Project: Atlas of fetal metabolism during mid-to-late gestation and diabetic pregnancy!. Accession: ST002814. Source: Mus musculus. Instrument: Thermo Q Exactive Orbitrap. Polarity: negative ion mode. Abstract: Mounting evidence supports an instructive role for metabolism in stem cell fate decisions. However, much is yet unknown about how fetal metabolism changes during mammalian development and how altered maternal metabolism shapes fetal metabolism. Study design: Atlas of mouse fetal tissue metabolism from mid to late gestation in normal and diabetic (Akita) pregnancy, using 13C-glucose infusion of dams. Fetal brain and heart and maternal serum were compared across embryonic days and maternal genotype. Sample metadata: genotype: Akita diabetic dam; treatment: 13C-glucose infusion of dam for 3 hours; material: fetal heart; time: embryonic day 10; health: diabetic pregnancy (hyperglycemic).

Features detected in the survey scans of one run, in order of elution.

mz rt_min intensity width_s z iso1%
163.0160 1.94 6.8e5 8 - -
313.1201 1.94 6.5e5 8 - -
187.0970 1.94 6.5e5 19 - -
185.0813 1.94 6.1e5 22 - -
169.0863 1.94 5.7e5 25 - -
285.1269 1.94 5.4e5 8 - -
183.1020 1.94 4.5e5 22 - -
194.9882 1.94 3.9e5 8 - -
202.1081 1.94 3.7e5 11 - -
135.0442 1.98 2.8e7 23 1 8
115.0755 1.98 1.5e7 11 1 6
129.0547 1.98 2.9e6 11 - -
299.1139 1.98 2.4e6 20 - -
243.1603 1.98 1.3e6 11 - -
254.1165 1.98 1.2e6 11 - -
257.1761 1.98 1.2e6 8 - -
283.1193 1.98 9.2e5 14 - -
113.0597 1.98 5.8e5 22 - -
121.0755 1.98 5.4e5 9 - -
200.1289 1.98 3.9e5 22 - -
665.3021 2.13 1.3e6 18 1 36
103.0390 2.13 7.8e5 23 - -
137.0235 2.13 4.2e5 24 - -
149.0001 2.18 7.6e6 21 - -
101.0597 2.18 3.0e6 42 - -
179.0109 2.18 1.0e6 24 - -
91.0209 2.18 8.3e5 21 - -
172.9907 2.18 5.2e5 18 - -
103.0754 2.18 3.8e5 21 - -
121.0626 2.32 7.9e5 12 - -
121.0228 2.37 3.4e6 24 1 11
120.9924 2.37 2.5e6 12 - -
121.0498 2.37 5.0e5 43 - -
118.0399 2.37 4.1e5 18 - -
121.0244 2.43 5.6e6 40 1 6
121.0330 2.43 5.4e6 37 - -
121.0636 2.43 5.3e6 9 1 8
121.0096 2.43 2.5e6 15 1 12
93.0335 2.43 4.3e5 40 - -
121.0284 2.48 8.2e8 37 1 8
77.0383 2.48 2.1e6 40 - -
99.0440 2.48 6.3e5 43 - -
173.0349 2.48 4.2e5 40 - -
121.0434 2.53 8.3e6 18 1 5
121.0320 2.53 4.7e6 21 1 9
121.0645 2.53 3.8e6 18 1 11
121.0103 2.53 3.5e6 27 1 16
121.0479 2.53 1.6e6 21 1 14
121.0356 2.53 1.3e6 40 - -
154.9977 2.53 7.4e5 18 - -
122.0463 2.53 6.6e5 21 - -
121.0142 2.68 7.3e6 34 1 8
120.9931 2.68 4.7e6 31 1 7
121.0247 2.68 4.3e6 22 1 7
121.0631 2.68 3.1e6 18 - -
186.1130 2.68 6.3e5 58 - -
121.0417 2.73 4.6e6 15 1 8
121.0463 2.73 2.7e6 40 1 14
194.0123 2.73 5.0e5 34 - -
121.0376 2.78 2.2e6 40 - -
121.0199 2.78 1.4e6 22 1 13
117.0547 2.78 1.3e6 47 - -
121.0166 2.78 8.4e5 16 - -
120.9914 2.83 8.1e5 25 - -
121.0641 2.89 4.0e6 19 - -
87.0440 2.89 2.9e6 38 1 4
120.9941 2.89 2.9e6 19 - -
94.9795 2.89 1.4e6 116 - -
85.0283 2.94 6.4e5 42 - -
133.9908 3.10 5.2e5 29 - -
136.9983 3.16 8.1e5 23 1 6
217.0035 3.21 1.7e6 48 1 6
121.0649 3.21 4.5e5 10 - -
111.0190 3.32 9.2e5 29 1 9
87.0076 3.53 7.6e5 36 1 9
73.0283 3.58 7.7e5 35 1 3
218.1033 3.64 5.3e6 54 1 9
134.0463 3.64 1.7e6 42 1 7
130.0500 3.75 4.8e5 48 1 7
166.0173 3.91 1.8e6 38 1 5
185.0129 3.91 6.6e5 51 2 19
371.0345 3.91 4.7e5 54 1 19
89.0233 3.96 7.8e5 22 - -
92.0333 4.02 7.9e5 9 - -
196.0281 4.02 5.2e5 41 1 7
164.0710 4.07 3.1e6 28 1 9
94.9795 4.07 2.1e6 71 - -
90.0266 4.07 1.2e6 9 - -
181.0501 4.07 8.6e5 35 1 10
103.0390 4.12 6.6e6 35 1 5
82.9530 4.12 4.0e5 12 - -
178.0173 4.17 2.1e6 38 1 6
160.0607 4.17 6.1e5 44 - -
183.0421 4.17 4.4e5 44 1 7
135.0653 4.22 3.3e6 32 1 5
89.0334 4.22 5.4e5 16 1 9
89.0148 4.22 4.6e5 16 1 6
89.0204 4.27 4.5e5 26 1 7
89.0233 4.33 7.4e7 29 1 0
92.0333 4.33 2.2e7 26 1 0
90.0266 4.33 8.7e6 32 1 0
166.0536 4.38 3.3e6 228 - -
94.9795 4.38 2.4e6 19 - -
89.0320 4.38 6.9e5 22 1 7
89.0458 4.38 4.7e5 26 1 11
360.0718 4.44 1.8e6 38 1 15
187.0413 4.44 1.5e6 29 1 21
190.0514 4.44 7.8e5 29 1 13
130.0864 4.54 5.4e6 38 1 6
94.9795 4.54 2.7e6 19 - -
152.0015 4.60 2.2e6 16 1 4
89.0135 4.60 5.1e5 29 - -
89.0233 4.70 3.5e7 16 - -
128.0343 4.70 1.0e6 38 1 7
217.0827 4.75 4.2e5 31 1 17
146.9651 4.80 1.9e6 22 - -
178.0715 4.86 7.0e5 32 1 7
116.0707 4.86 6.0e5 32 1 5
155.0091 4.91 1.4e6 32 1 13
111.0190 4.91 5.6e5 32 1 12
144.0293 5.07 4.8e5 29 1 6
146.0450 5.12 2.7e6 16 1 6
139.0140 5.12 8.8e5 26 1 5
203.0822 5.17 1.2e6 29 - -
126.9040 5.23 4.0e5 22 - -
124.9904 5.28 4.2e5 25 - -
303.0117 5.39 4.8e5 38 1 6
199.0372 5.44 7.0e7 35 1 5
399.0829 5.44 2.9e7 25 1 12
421.0650 5.44 1.0e6 35 1 13
407.0686 5.44 9.7e5 25 1 13
621.1102 5.44 8.1e5 25 1 17
410.1258 5.44 5.6e5 38 1 12
503.0566 5.44 3.9e5 28 1 13
477.0602 5.44 3.9e5 25 1 15
221.0194 5.49 6.2e5 44 1 5
199.0276 5.49 5.8e5 28 - -
199.0295 5.54 3.9e5 35 - -
391.0652 5.59 2.4e6 19 1 13
191.0193 5.65 5.3e6 31 1 6
116.0707 5.65 3.3e6 25 1 5
129.0184 5.65 2.0e6 34 1 5
171.0656 5.75 4.2e5 34 1 9
373.0032 5.80 1.3e6 22 1 10
294.9937 5.80 3.7e5 31 1 5
187.0970 5.85 1.5e6 28 1 9
376.1187 5.85 1.3e6 28 1 15
124.0064 5.90 9.8e5 28 1 2
114.0551 5.96 6.3e6 25 1 5
149.0447 6.01 5.2e5 29 1 6
105.0183 6.01 4.1e5 29 - -
180.0661 6.12 2.2e6 27 1 9
172.9573 6.12 5.4e5 46 - -
128.0092 6.17 3.7e5 27 - -
222.0982 6.28 2.1e6 24 1 9
101.0233 6.28 1.5e6 27 1 4
179.0556 6.34 8.9e5 33 - -
139.0424 6.34 4.8e5 24 - -
94.9795 6.40 2.6e6 414 - -
173.0925 6.40 8.2e5 24 1 7
136.0323 6.40 7.2e5 43 1 17
116.0343 6.45 8.9e5 24 1 4
287.0525 6.51 1.1e6 24 1 12
163.0241 6.57 1.4e6 30 1 5
173.0813 6.57 1.0e6 23 1 8
133.0133 6.57 3.9e5 33 - -
197.0216 6.62 6.0e5 23 1 5
272.0547 6.67 5.3e5 26 1 9
181.0712 6.73 8.1e5 29 1 13
254.8822 6.73 6.0e5 16 - -
252.8842 6.73 5.9e5 16 - -
135.0289 6.79 1.4e7 40 - -
96.9687 6.79 1.2e7 10 - -
98.9657 6.79 4.7e6 10 - -
305.0452 6.79 9.3e5 23 1 11
167.0203 6.79 7.7e5 23 1 6
260.9982 6.79 7.0e5 16 1 13
80.9157 6.79 6.4e5 32 - -
78.9177 6.79 5.8e5 35 - -
217.0481 6.84 7.2e6 19 1 12
223.0683 6.84 1.3e6 19 - -
129.0184 6.84 1.3e6 39 1 5
165.0397 6.84 1.2e6 38 1 5
179.0555 6.84 9.2e5 26 - -
127.0252 6.84 5.5e5 19 - -
201.0764 6.84 5.2e5 19 - -
411.0829 6.84 4.4e5 19 1 10
239.0036 6.84 4.1e5 16 - -
220.0580 6.84 3.6e5 19 - -
245.0434 6.89 3.8e6 29 1 15
246.0572 6.89 1.8e6 22 1 7
92.9269 6.89 1.5e6 16 - -
330.9191 6.89 1.3e6 16 1 25
94.9240 6.89 1.1e6 16 - -
312.9087 6.89 8.9e5 16 1 26
286.9123 6.89 7.7e5 19 - -
285.0458 6.89 7.3e5 16 1 12
130.8883 6.89 5.8e5 13 - -
128.8912 6.89 4.8e5 16 - -
225.0654 6.89 4.1e5 19 - -
96.9687 6.95 2.5e7 19 1 1
118.0500 6.95 1.5e7 13 1 4
208.9344 6.95 5.3e6 22 - -
157.0359 6.95 3.4e6 16 1 4
210.9313 6.95 2.1e6 22 - -
280.1040 6.95 9.5e5 19 1 30
209.9338 6.95 5.4e5 22 - -
193.0129 6.95 4.9e5 16 - -
257.0547 6.95 4.0e5 19 1 25
275.0543 7.00 1.8e6 19 1 11
308.0990 7.00 9.4e5 13 1 16
319.0064 7.00 5.5e5 13 1 26
283.0301 7.00 3.8e5 16 - -
215.0326 7.05 3.2e7 29 1 21
221.0527 7.05 1.0e7 25 - -
218.0425 7.05 3.5e6 29 - -
223.0497 7.05 3.4e6 25 - -
219.0364 7.05 1.5e6 25 - -
220.0397 7.05 1.2e6 25 1 22
220.0491 7.05 1.1e6 29 - -
133.0511 7.05 6.0e5 29 - -
288.1204 7.05 5.5e5 26 1 15
299.0248 7.05 4.0e5 16 - -
195.0506 7.10 1.9e7 22 1 7
115.0027 7.10 2.3e6 35 1 4
258.9825 7.10 1.2e6 19 1 25
265.0027 7.10 4.3e5 19 - -
267.0007 7.10 3.7e5 19 - -
292.0726 7.16 2.2e6 19 1 8
242.0799 7.16 7.9e5 19 1 7
381.0724 7.21 2.2e6 22 1 11
155.0089 7.21 5.7e5 23 - -
383.1001 7.21 5.3e5 22 1 25
318.0961 7.26 3.2e6 22 1 10
190.0319 7.26 1.8e6 22 1 3
171.0057 7.26 1.7e6 22 1 3
205.0349 7.26 5.2e5 23 1 22
181.9654 7.26 4.1e5 13 - -
124.0063 7.32 3.8e7 10 - -
381.1104 7.32 6.4e5 16 - -
130.0500 7.32 4.8e5 19 - -
159.0654 7.32 4.0e5 26 1 7
88.0393 7.37 4.4e6 19 1 6
130.0612 7.37 1.9e6 19 1 4
367.1050 7.37 6.7e5 26 1 36
91.0493 7.37 5.3e5 22 - -
113.0233 7.37 5.0e5 29 - -
373.1254 7.37 4.7e5 22 1 18
79.9557 7.37 4.7e5 10 - -
124.0199 7.42 6.9e5 16 1 5
119.0339 7.42 4.2e5 38 1 14
304.0710 7.48 3.5e6 22 1 24
310.0912 7.48 1.1e6 22 - -
123.9695 7.48 5.5e5 28 - -
124.0420 7.48 3.7e5 13 - -
124.0063 7.53 1.5e8 22 1 0
249.0221 7.53 1.2e7 22 1 4
125.0097 7.53 3.1e6 25 - -
499.0516 7.53 1.6e6 25 1 11
125.0058 7.53 1.0e6 22 - -
79.9557 7.53 9.3e5 19 - -
624.0664 7.53 7.8e5 25 1 15
125.0034 7.53 4.8e5 25 - -
874.0964 7.53 4.1e5 22 1 35
108.0114 7.58 2.3e6 22 1 2
124.0215 7.58 1.4e6 22 - -
124.0017 7.58 8.7e5 22 - -
123.9924 7.58 7.5e5 22 - -
123.9878 7.58 5.5e5 22 - -
749.0815 7.58 5.5e5 22 1 24
124.0439 7.58 4.2e5 12 - -
124.0258 7.58 3.9e5 19 - -
145.0610 7.63 1.0e7 25 1 9
346.0560 7.63 4.3e6 22 1 13
471.0705 7.63 7.7e5 19 1 18
270.0768 7.63 3.8e5 19 1 18
165.0186 7.68 9.3e6 22 1 8
662.1024 7.68 2.3e6 22 1 27
131.0452 7.74 2.3e6 25 1 5
271.0043 7.79 1.0e6 41 1 3
154.0613 7.79 9.9e5 56 1 7
297.9728 7.79 4.4e5 22 - -
431.0914 7.84 1.9e6 19 1 15
218.0667 7.84 8.8e5 22 1 19
146.0450 7.94 1.8e7 9 - -
188.0559 7.94 1.2e6 21 1 10
231.0622 7.94 8.4e5 18 1 10
263.0094 7.94 6.4e5 18 1 6
306.0769 8.00 9.2e6 21 1 10
286.0606 8.00 8.5e6 21 1 24
292.0807 8.00 2.7e6 21 1 2
149.0550 8.00 1.1e6 9 1 13
289.0707 8.00 9.4e5 21 1 23
161.0448 8.00 8.6e5 25 1 6
261.0731 8.00 7.3e5 15 1 17
166.0172 8.00 5.9e5 21 - -
214.0483 8.05 2.3e6 19 1 5
104.0342 8.05 8.0e5 22 - -
146.0254 8.05 3.9e5 9 - -
102.0550 8.10 1.3e6 22 - -
146.0653 8.10 4.7e5 19 - -
146.0403 8.10 4.0e5 15 - -
146.0449 8.15 5.9e7 19 - -
147.0484 8.15 1.3e7 22 - -
244.0592 8.15 1.2e7 22 1 6
148.0517 8.15 1.1e7 22 1 18
96.9685 8.15 8.4e6 22 - -
182.0582 8.15 2.7e6 22 1 4
128.0343 8.15 2.3e6 22 - -
110.9842 8.15 1.4e6 19 - -
329.1121 8.15 1.2e6 19 1 28
78.9579 8.15 7.8e5 19 - -
156.0293 8.15 5.8e5 19 1 6
122.9843 8.15 5.5e5 22 - -
129.0377 8.15 4.6e5 22 - -
134.0462 8.15 4.0e5 25 1 7
166.0285 8.15 3.7e5 22 - -
103.0583 8.15 3.6e5 22 - -
174.0401 8.25 2.2e7 19 1 10
130.0500 8.25 3.8e5 22 1 12
160.0607 8.31 9.5e5 19 1 7
115.0026 8.31 4.8e5 25 - -
132.0292 8.36 2.5e7 22 - -
133.0326 8.36 6.1e6 22 1 3
134.0359 8.36 3.3e6 22 - -
88.0392 8.36 3.9e5 22 - -
131.0340 8.41 5.1e5 22 1 10
171.0057 8.52 1.1e6 19 1 9
80.9735 8.52 5.1e5 19 - -
191.0192 8.57 9.4e6 29 1 7
147.0291 8.57 6.2e6 39 - -
209.0300 8.57 4.3e6 29 - -
129.0184 8.57 3.9e6 32 1 5
87.0076 8.57 5.4e5 35 1 4
111.0077 8.57 4.0e5 29 1 5
401.0575 8.63 1.8e6 19 1 14
419.0683 8.63 1.4e6 19 1 13
383.0471 8.63 9.3e5 19 1 13
323.0288 8.63 7.3e5 19 1 19
166.0139 8.63 7.1e5 38 1 7
210.0283 8.68 8.4e6 16 1 4
606.0747 8.68 4.0e6 19 1 30
192.0175 8.68 6.2e5 16 - -
609.0845 8.68 5.4e5 16 1 48
302.5339 8.68 5.4e5 16 2 30
612.0946 8.68 4.6e5 16 1 26
361.0182 8.73 9.3e5 13 1 18
168.9901 8.73 7.7e5 16 1 13
426.0226 8.73 7.1e5 19 1 13
379.0286 8.73 6.7e5 13 - -
232.0104 8.73 4.3e5 23 - -
148.0324 8.73 3.7e5 35 - -
117.0184 8.79 2.5e6 19 1 8
316.0345 8.79 3.8e5 32 - -
140.0109 8.95 1.1e7 19 1 2
145.0134 8.95 4.3e6 16 1 20
281.0312 8.95 1.4e6 13 - -
161.0084 8.95 1.3e6 16 1 5
101.0233 8.95 1.0e6 16 - -
303.0132 8.95 3.7e5 13 - -
96.9685 9.00 6.7e6 9 - -
237.9887 9.00 1.7e6 20 - -
298.0241 9.00 5.0e5 39 1 9
78.9579 9.05 2.5e6 13 - -
307.0075 9.05 4.7e5 13 - -
288.9970 9.05 4.3e5 17 - -
103.0026 9.11 1.3e6 20 1 3
179.0555 9.11 8.3e5 24 1 8
96.9575 9.11 5.5e5 14 - -
531.9195 9.11 3.9e5 17 - -
96.9684 9.17 5.6e7 20 1 0
194.9460 9.17 4.6e7 20 1 0
292.9238 9.17 2.6e7 20 1 0
176.9353 9.17 1.1e7 20 - -
390.9007 9.17 5.5e6 20 1 1
488.8774 9.17 1.4e6 20 - -
586.8544 9.17 5.0e5 20 - -
158.9246 9.17 4.4e5 20 - -
512.8228 9.22 3.2e6 24 1 6
610.7999 9.22 1.7e6 24 1 5
414.8462 9.22 9.5e5 24 1 6
115.0026 9.22 6.2e5 10 - -
96.9651 9.22 4.5e5 27 - -
175.0242 9.22 4.0e5 52 - -
510.8605 9.28 4.5e5 30 - -
133.0133 9.34 1.8e7 20 - -
134.0166 9.34 4.5e6 17 1 3
135.0200 9.34 2.4e6 17 1 11
412.8825 9.34 9.0e5 38 - -
445.0534 9.34 5.9e5 20 1 16
230.9910 9.34 4.6e5 20 1 25
356.9996 9.34 4.2e5 27 1 23
200.9858 9.34 3.9e5 20 1 8
115.0026 9.39 1.4e6 14 1 17
259.0226 9.39 7.7e5 27 1 22
168.9900 9.39 5.6e5 20 1 11
266.9679 9.39 4.3e5 17 1 12
165.0186 9.45 4.1e6 21 1 8
334.8799 9.51 5.8e5 44 1 7
314.9056 9.51 5.6e5 51 - -
